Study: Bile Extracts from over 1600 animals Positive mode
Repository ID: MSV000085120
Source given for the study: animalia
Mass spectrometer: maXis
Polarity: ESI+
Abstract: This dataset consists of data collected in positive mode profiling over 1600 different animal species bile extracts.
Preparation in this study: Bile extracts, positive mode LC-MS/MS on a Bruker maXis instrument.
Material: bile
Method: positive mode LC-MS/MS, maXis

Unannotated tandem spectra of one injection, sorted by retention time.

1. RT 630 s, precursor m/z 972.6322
135.0156 3
158.9610 5
216.9273 6
226.9508 14
253.1145 3
380.9542 4
430.9003 3
835.6750 9
836.4830 5
836.6587 100
837.4597 3
837.6732 57
838.6622 17
968.6500 3
968.7123 5
969.7227 3

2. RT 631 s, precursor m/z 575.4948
126.0862 6
283.2505 7
317.2104 6
325.1485 5
572.5334 10
573.4906 7
575.5025 100

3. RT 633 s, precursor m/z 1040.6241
216.9241 12
226.9491 29
275.1780 5
294.9376 6
362.9242 11
379.2735 5
430.9183 12
431.8988 5
498.9070 6
507.3114 4
775.4910 5
835.6713 6
836.4754 10
836.6544 100
837.5746 8
837.6728 49
838.5658 5
838.6632 13
858.5986 6
858.6387 11
859.6484 17
902.5118 5

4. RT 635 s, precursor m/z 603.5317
135.0055 15
176.0257 4
213.0011 4
226.9468 7
600.4670 6
600.5502 6
601.3713 4
601.4295 6
601.5231 40
603.5306 100

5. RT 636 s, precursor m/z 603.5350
135.0028 7
136.0068 4
176.0674 4
234.9796 3
270.9648 4
272.9768 5
415.2183 3
468.9775 4
600.4906 5
601.3810 3
601.5106 25
603.5308 100

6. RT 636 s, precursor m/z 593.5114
176.0341 3
226.9539 5
252.2669 9
264.2685 26
265.2679 7
281.2956 3
282.2533 4
282.2841 4
283.2787 3
312.3251 4
339.0110 3
590.5222 10
591.4893 6
593.5140 100

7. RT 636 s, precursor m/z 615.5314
135.0001 28
137.0251 14
140.9750 15
158.9399 18
216.9243 30
226.9515 20
613.4366 14
613.4918 21
613.5485 46
615.5377 100

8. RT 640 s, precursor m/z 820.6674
96.0934 5
146.9817 8
158.9556 24
184.0734 16
185.0718 8
195.0563 7
218.9186 7
226.9524 41
227.9495 6
237.1458 5
270.9609 8
490.9655 6
616.5547 18
617.5695 7
639.4832 18
752.5229 5
753.5002 5
763.5009 8
764.5103 5
817.6178 6
818.4145 5
820.6708 100

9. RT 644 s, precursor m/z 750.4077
616.5582 5
693.3391 3
709.3809 100
710.3846 48
711.2440 4
711.3802 52
712.3782 15
713.4005 3
750.4017 3

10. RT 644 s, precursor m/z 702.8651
158.9654 31
159.9685 3
162.0619 3
184.0693 43
185.0728 9
216.9172 3
226.8844 3
226.9507 100
227.9560 4
294.9377 8
362.9271 13
699.6177 3
700.5659 4

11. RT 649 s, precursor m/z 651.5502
134.9992 9
158.9657 25
176.0586 8
226.9513 16
246.9655 8
264.2647 16
265.2733 6
299.2784 5
308.9551 7
311.0048 7
312.9791 7
314.9601 5
582.4735 6
648.4650 7
648.5292 10
649.4368 10
649.5148 21
649.5443 22
649.6165 5
651.5463 100

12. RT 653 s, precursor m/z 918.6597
134.9990 4
146.9813 5
158.9633 4
200.9492 4
226.9510 11
270.9806 4
294.9335 3
430.9181 4
784.5082 4
784.5856 4
850.4807 7
850.6697 100
851.6689 52
852.6790 25
854.6499 3
872.6686 6
873.6658 3
